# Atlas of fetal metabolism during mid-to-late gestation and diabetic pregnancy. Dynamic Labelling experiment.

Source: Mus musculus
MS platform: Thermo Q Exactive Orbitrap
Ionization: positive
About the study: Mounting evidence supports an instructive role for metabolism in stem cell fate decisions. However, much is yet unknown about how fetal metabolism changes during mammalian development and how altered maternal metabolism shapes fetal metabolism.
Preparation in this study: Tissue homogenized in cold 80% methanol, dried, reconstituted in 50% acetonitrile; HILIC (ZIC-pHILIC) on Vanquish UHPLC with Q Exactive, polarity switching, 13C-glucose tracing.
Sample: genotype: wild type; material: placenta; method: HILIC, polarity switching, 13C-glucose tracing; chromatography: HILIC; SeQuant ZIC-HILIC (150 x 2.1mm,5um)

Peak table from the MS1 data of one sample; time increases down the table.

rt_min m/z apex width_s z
7.19 132.0766 2.7e8 18 1
7.19 133.0799 1.2e7 16 1
7.19 79.0217 4.0e5 48 -
7.19 309.1284 3.7e5 15 -
7.19 343.1636 3.6e5 22 -
7.19 115.0504 2.3e5 22 -
7.19 263.1460 1.7e5 18 -
7.19 130.1590 1.1e5 153 -
7.24 230.0954 4.5e6 22 1
7.24 84.0449 1.3e6 13 -
7.24 186.1057 7.0e5 22 1
7.24 361.1643 1.9e5 18 -
7.24 92.0169 1.2e5 20 -
7.30 133.0606 6.3e5 10 -
7.30 129.0660 4.3e5 22 -
7.30 87.0557 1.5e5 25 -
7.30 130.0445 1.3e5 13 -
7.30 217.1292 1.2e5 19 -
7.35 110.0272 8.1e5 20 -
7.35 190.1183 5.0e5 29 -
7.35 773.0748 1.6e5 13 -
7.35 130.0450 1.4e5 22 -
7.41 348.0695 3.8e6 29 1
7.41 136.0616 2.1e5 29 -
7.41 189.1231 1.3e5 22 -
7.46 130.0499 2.5e7 25 1
7.46 147.0762 2.5e7 25 1
7.46 146.0923 2.6e6 19 1
7.46 664.1148 2.0e6 29 1
7.46 131.0532 1.5e6 22 1
7.46 148.0795 1.4e6 25 1
7.46 123.0554 1.0e6 13 1
7.46 101.0712 8.5e5 19 1
7.46 332.5609 3.7e5 29 2
7.46 171.0761 2.0e5 26 1
7.46 148.0732 1.9e5 22 -
7.46 542.0671 1.3e5 29 -
7.46 261.1440 1.1e5 13 -
7.52 160.1078 4.1e5 19 1
7.52 104.0709 3.0e5 13 -
7.56 288.0741 1.7e6 16 1
7.56 290.0863 1.1e6 16 1
7.56 326.1074 9.5e5 16 1
7.56 348.0886 5.2e5 28 1
7.56 308.0970 5.2e5 12 1
7.56 270.0635 3.4e5 16 1
7.56 173.0918 1.6e5 23 -
7.56 168.0322 1.3e5 16 -
7.61 133.0606 7.2e5 23 -
7.61 106.0501 4.2e5 12 -
7.61 219.0971 2.9e5 16 1
7.61 310.0558 1.5e5 28 -
7.61 473.1186 1.2e5 25 1
7.61 426.0465 1.2e5 29 -
7.67 87.0445 5.1e5 13 1
7.67 559.1569 3.5e5 16 1
7.67 118.0608 1.8e5 13 -
7.72 104.0709 1.2e6 19 1
7.72 156.0766 7.0e5 22 -
7.72 86.0605 4.2e5 19 1
7.72 159.1125 2.0e5 16 -
7.72 308.0901 1.7e5 16 -
7.72 320.2171 1.2e5 19 1
7.78 148.0602 3.1e7 16 1
7.78 102.0552 3.5e6 16 1
7.78 84.0449 2.7e6 28 1
7.78 168.0435 7.4e5 16 1
7.78 238.0445 2.3e5 28 -
7.78 131.0338 1.6e5 16 -
7.78 149.0574 1.2e5 16 -
7.78 101.0600 1.1e5 22 -
7.83 152.0486 1.5e6 16 1
7.83 473.1600 2.1e5 12 1
7.83 435.1266 1.4e5 16 -
7.88 106.0501 4.0e5 15 -
7.88 249.1074 1.8e5 12 -
7.88 76.0398 1.4e5 18 -
7.93 118.0612 7.3e6 18 1
7.93 216.0627 9.7e5 28 1
7.93 329.1479 3.0e5 18 -
7.93 101.0348 2.0e5 18 -
7.93 198.0521 1.7e5 25 -
7.93 493.1215 1.1e5 12 -
7.98 184.0664 5.4e5 35 -
7.98 412.1120 1.5e5 31 1
7.98 399.1281 1.3e5 15 -
7.98 98.9843 1.2e5 12 -
7.98 421.1099 1.1e5 12 -
8.03 184.0730 1.1e8 31 1
8.03 88.0397 7.3e5 15 -
8.03 162.0758 4.9e5 28 -
8.03 124.9998 4.5e5 31 -
8.03 185.0704 3.7e5 31 -
8.03 116.0343 3.5e5 16 -
8.03 249.0534 2.9e5 28 -
8.03 144.0654 2.4e5 28 -
8.03 176.0550 2.0e5 25 -
8.03 158.0446 1.5e5 25 -
8.03 74.0242 1.2e5 28 -
8.03 116.0707 1.1e5 31 -
8.08 159.0762 2.3e6 21 1
8.08 176.1028 1.6e6 21 1
8.08 184.0816 6.8e5 28 -
8.08 113.0711 1.8e5 21 -
8.08 218.1495 1.3e5 16 -
8.13 206.0549 1.4e6 28 1
8.13 184.0798 5.7e5 28 -
8.13 275.0519 3.8e5 26 1
8.13 222.0285 1.9e5 25 -
8.13 365.1043 1.8e5 28 1
8.13 389.1201 1.3e5 22 -
8.19 367.1383 3.6e6 22 1
8.19 399.1435 1.8e6 19 1
8.19 186.0769 9.4e5 31 -
8.19 184.0644 7.6e5 31 -
8.19 395.1601 5.4e5 28 1
8.19 184.0620 2.9e5 31 -
8.19 427.1048 2.4e5 28 1
8.19 360.1490 1.9e5 28 1
8.19 184.0596 1.8e5 28 -
8.19 250.0928 1.7e5 19 -
8.24 262.0500 2.9e6 41 -
8.24 134.0447 2.9e6 28 1
8.24 336.1392 2.3e5 26 -
8.24 358.1213 2.1e5 26 1
8.29 146.0268 7.2e5 16 -
8.29 98.9845 3.7e5 29 -
8.29 173.0208 2.5e5 23 -
8.29 195.0023 1.7e5 19 -
8.29 340.0271 1.2e5 38 -
8.29 560.0775 1.1e5 23 -
8.35 489.1134 1.3e6 23 1
8.35 79.0217 4.3e5 85 -
8.35 245.1126 1.8e5 20 -
8.35 511.0957 1.5e5 13 -
8.40 357.1218 3.6e5 16 -
8.40 126.1026 2.7e5 16 -
8.40 335.0629 1.8e5 26 1
8.40 109.0762 1.6e5 16 -
8.46 325.0423 1.9e5 26 -
8.51 212.0431 4.4e6 23 1
8.51 192.0321 1.7e6 29 1
8.51 276.1184 1.5e6 23 1
8.51 146.0268 8.6e5 13 1
8.51 428.0356 7.5e5 26 1
8.51 423.0777 2.5e5 13 -
8.51 423.1296 1.4e5 19 1
8.51 216.0139 1.3e5 16 -
8.51 290.0196 1.2e5 16 -
8.57 204.0864 8.5e5 16 1
8.57 608.0873 6.6e5 19 1
8.57 231.0971 3.9e5 19 1
8.57 138.0548 3.6e5 19 1
8.57 205.0817 2.9e5 26 1
8.57 630.0691 1.5e5 16 1
8.62 324.0582 2.5e5 19 1
8.62 112.0508 1.9e5 32 -
8.62 615.1529 1.8e5 19 1
8.67 191.0659 1.4e5 23 1
8.72 353.0612 5.8e5 13 -
8.72 114.0663 3.2e5 35 1
8.72 749.1056 1.2e5 16 1
8.72 315.0789 1.1e5 42 1
8.78 309.1647 4.0e5 19 1
8.78 234.0765 3.9e5 45 1
8.78 291.1543 1.8e5 16 1
8.78 262.1027 1.6e5 26 1
8.78 204.1340 1.1e5 16 -
8.83 203.0524 4.0e5 16 -
8.83 235.0919 2.2e5 29 1
8.83 232.1400 1.6e5 13 -
8.83 137.0457 1.4e5 22 -
8.89 142.0263 4.8e6 22 1
8.89 283.0447 1.3e6 22 1
8.89 424.0633 3.0e5 19 1
8.89 353.1132 2.7e5 22 1
8.89 217.0814 1.8e5 23 1
8.89 646.1938 1.7e5 22 1
8.89 522.2016 1.6e5 29 1
8.89 325.1120 1.1e5 29 1
8.94 276.1548 1.4e6 19 1
8.94 164.0081 2.3e5 36 -
8.94 305.0266 1.4e5 26 -
8.99 131.1178 4.7e5 16 1
8.99 114.0915 4.4e5 23 1
9.05 338.0754 3.7e5 20 1
9.10 293.0972 2.7e5 52 1
9.16 104.1071 5.8e7 13 1
9.21 104.1110 5.4e5 16 -
9.21 104.1103 4.2e5 16 -
9.21 105.1042 3.1e5 16 1
9.21 109.0286 1.3e5 23 -
9.21 104.1133 1.1e5 13 -
9.27 104.1072 8.4e7 13 1
9.27 105.1104 3.9e6 16 1
9.32 310.1124 5.4e5 19 1
9.37 337.1709 4.7e5 16 1
9.37 205.1545 1.8e5 16 1
9.37 529.9839 1.1e5 26 1
9.43 508.0019 9.4e5 22 1
9.43 309.1649 2.5e5 19 1
9.43 243.0259 1.8e5 36 1
9.53 405.0085 7.8e5 23 1
9.53 584.0875 2.0e5 19 1
9.53 684.2540 1.7e5 26 1
9.53 689.2092 1.3e5 32 1
9.53 422.0348 1.2e5 23 1
9.58 484.1154 5.2e5 23 1
9.58 113.1156 2.1e5 71 1
9.58 134.0447 1.2e5 26 -
9.58 589.0429 1.2e5 23 1
9.64 175.1439 1.2e6 16 1
9.64 171.1126 4.9e5 26 -
9.64 291.1292 3.2e5 19 1
9.64 364.0643 2.9e5 23 1
9.81 427.0943 7.8e5 20 1
9.81 242.6415 5.5e5 17 2
9.81 261.0365 1.7e5 41 1
9.81 127.0390 1.5e5 20 -
9.81 225.0154 1.1e5 20 -
9.86 283.0183 2.7e5 20 1
9.86 243.0736 1.1e5 24 1
9.86 98.9845 1.1e5 27 -
9.92 277.1025 1.9e6 17 1
9.92 148.0603 2.0e5 24 1
9.92 664.7838 1.3e5 28 2
9.92 304.1608 1.2e5 17 1
9.98 203.1501 2.1e6 17 1
9.98 276.1549 1.4e5 17 1
10.04 112.0872 2.8e5 34 1
10.04 187.0001 1.5e5 24 -
10.09 301.1516 1.1e5 14 -
10.15 309.1649 1.7e5 24 1
10.15 192.0500 1.3e5 21 -
10.27 709.9329 1.1e5 34 -
10.32 104.0710 1.6e5 83 -
10.32 212.0865 1.2e5 80 -
10.44 484.9750 1.7e5 17 1
10.44 188.1154 1.6e5 14 2
10.49 212.0948 1.5e7 37 1
10.49 613.1583 9.5e6 20 1
10.49 307.0827 3.5e6 17 2
10.49 171.1126 7.5e5 54 1
10.49 635.1399 7.2e5 20 1
10.49 79.0217 4.3e5 183 -
10.49 308.0812 2.6e5 17 2
10.49 711.1251 2.5e5 17 1
10.49 104.0709 1.7e5 106 1
10.49 194.0844 1.5e5 222 1
10.49 484.1158 1.5e5 17 1
10.49 239.1385 1.3e5 222 1
10.49 130.0499 1.2e5 20 -
10.55 160.0755 6.0e5 27 1
10.55 276.1952 2.2e5 453 1
10.55 298.1868 1.5e5 20 1
10.55 263.0869 1.3e5 16 1
10.60 189.1596 4.7e6 17 1
10.60 556.1368 2.0e5 17 1
10.66 250.0504 1.5e5 40 1
10.66 162.1123 1.4e5 154 -
10.66 130.0862 1.4e5 20 1
10.66 338.0296 1.2e5 17 1
10.82 215.0158 1.6e6 17 1
10.82 191.1388 8.2e5 17 1
10.88 207.1338 2.2e5 20 1
10.88 236.9977 1.5e5 17 -
10.88 444.0304 1.2e5 33 1
10.93 116.0707 8.3e5 20 1
10.93 133.0971 7.0e5 20 1
10.93 115.0867 2.3e5 20 1
10.93 606.0830 1.2e5 17 1
10.99 118.0864 5.4e5 765 -
11.04 189.1343 3.4e5 20 1
11.04 322.9919 2.1e5 20 1
11.15 144.1017 1.8e5 23 1
11.21 161.1282 4.5e6 17 1
11.21 372.2152 1.2e5 17 1
11.26 130.0862 6.4e5 17 1
11.38 137.0708 1.0e6 20 1
11.49 251.1596 3.3e6 20 1
11.49 233.1492 4.3e5 20 1
11.49 234.1332 1.3e5 20 1
11.55 128.9535 1.4e5 50 -
11.77 147.1126 4.2e6 10 -
11.77 325.1598 3.4e5 20 1
11.83 246.1808 2.4e6 20 1
11.83 347.1417 1.2e5 20 1
11.93 147.1126 1.2e7 17 1
11.93 130.0862 7.4e6 20 1
11.93 169.0945 1.3e6 20 1
11.93 148.1159 8.1e5 20 1
11.93 191.0764 7.2e5 20 1
11.93 358.1998 5.7e5 16 1
11.93 129.1023 3.7e5 20 1
11.93 359.1633 1.5e5 16 1
12.21 120.1020 1.6e5 36 -
12.21 116.0707 1.5e5 13 -
12.32 116.0707 2.3e5 19 1
12.32 386.2058 2.0e5 16 1
12.32 175.1109 1.9e5 26 -
12.32 175.1125 1.7e5 23 -
12.32 175.1268 1.5e5 23 -
12.37 175.1188 2.5e7 26 1
12.37 176.1162 3.7e5 26 1
12.37 197.1007 3.3e5 16 1
12.37 158.0923 3.3e5 19 1
12.37 219.0824 1.6e5 16 1
12.42 130.0974 1.6e5 26 1
12.58 344.0579 5.2e5 13 1
12.58 322.0760 4.2e5 16 1
12.58 130.0862 1.4e5 26 -
12.64 114.0915 1.5e5 95 -
12.69 189.1343 6.2e6 19 1
12.69 120.1020 2.1e5 32 -
12.69 144.1130 1.4e5 19 1
13.03 120.1020 1.9e5 38 1
13.20 104.0709 1.2e5 156 -
13.43 79.0218 3.9e5 38 -
13.60 234.0766 5.5e5 322 1
14.01 250.0504 1.6e5 150 -
14.59 158.1650 2.9e5 47 1
15.03 171.1126 2.2e5 16 -
15.31 168.9458 2.2e5 46 -
15.36 79.0218 4.2e5 26 -
15.53 128.9534 2.6e7 17 1
15.53 234.9173 3.9e6 13 1
15.53 274.9096 3.0e6 13 1
15.53 168.9458 1.8e6 17 1
15.53 340.8813 1.4e6 13 1
15.53 380.8737 6.8e5 20 1
15.53 446.8454 4.9e5 23 1
15.53 318.8994 2.6e5 13 1
15.53 552.8095 2.5e5 26 1
15.53 486.8377 2.4e5 26 1
15.53 402.8816 2.0e5 13 1
15.53 212.0325 1.9e5 20 1
15.53 424.8634 1.8e5 20 1
15.53 208.9382 1.6e5 17 -
15.53 658.7735 1.2e5 26 1
15.53 252.9278 1.1e5 13 -
15.58 79.0217 4.2e5 64 -
15.58 112.9799 1.5e5 24 -
15.58 128.9585 1.3e5 20 -
15.69 84.9117 1.3e5 17 -
15.75 144.9273 1.2e6 14 1
15.75 250.8911 1.6e5 14 -
15.75 290.8835 1.4e5 14 -
15.81 78.9562 1.2e5 28 -
15.92 160.9011 1.8e6 24 1
15.92 298.8128 2.6e5 24 1
15.92 216.8674 1.6e5 21 -
15.98 176.8750 9.5e6 17 1
15.98 94.9299 3.2e6 17 -
15.98 250.0504 1.3e6 31 1
15.98 314.7866 6.5e5 14 1
15.98 96.9280 5.4e5 17 -
15.98 232.8413 4.3e5 14 -
15.98 243.9801 2.3e5 27 1
15.98 370.7529 1.8e5 14 -
15.98 180.8711 1.6e5 14 -
15.98 234.8393 1.2e5 14 -
15.98 276.8309 1.2e5 14 -
16.27 282.8389 1.2e5 17 -
16.38 144.9273 6.7e5 31 1
16.38 250.8912 1.2e5 28 -
16.44 79.0217 4.0e5 38 -
16.50 274.9096 1.2e5 80 1
16.85 128.9535 7.9e5 135 1
16.85 234.9173 1.6e5 94 1
17.20 79.0218 4.0e5 38 -
18.11 79.0218 4.3e5 58 -
19.02 188.1755 3.5e5 71 1
20.02 171.1126 2.8e5 228 -
20.69 234.0766 7.0e5 383 -
20.74 171.1126 2.8e5 30 -
20.97 171.1126 3.0e5 13 -
21.46 212.0948 6.8e6 420 1
21.46 143.0394 1.4e5 366 -
22.56 171.1126 3.2e5 96 -
22.62 233.9672 1.1e5 215 -
22.83 79.0217 5.1e5 118 -
22.95 214.0905 3.3e5 414 -
23.00 316.1875 1.8e5 13 -
23.00 383.2166 1.5e5 16 1
23.00 365.2061 1.5e5 16 1
23.00 294.2057 1.1e5 23 -
23.00 405.1985 1.1e5 16 1
23.05 276.1952 3.5e6 16 1
23.05 149.0232 9.7e5 13 1
23.05 172.1330 6.7e5 16 1
23.05 228.1955 6.6e5 16 1
23.05 171.1126 4.2e5 30 -
23.05 109.1014 3.6e5 16 1
23.05 290.2682 3.1e5 13 1
23.05 155.1064 3.0e5 16 1
23.05 234.1848 2.5e5 13 1
23.05 205.0857 2.4e5 13 1
23.05 220.1328 2.1e5 13 1
23.05 161.0959 1.6e5 13 -
23.05 173.1171 1.5e5 16 1
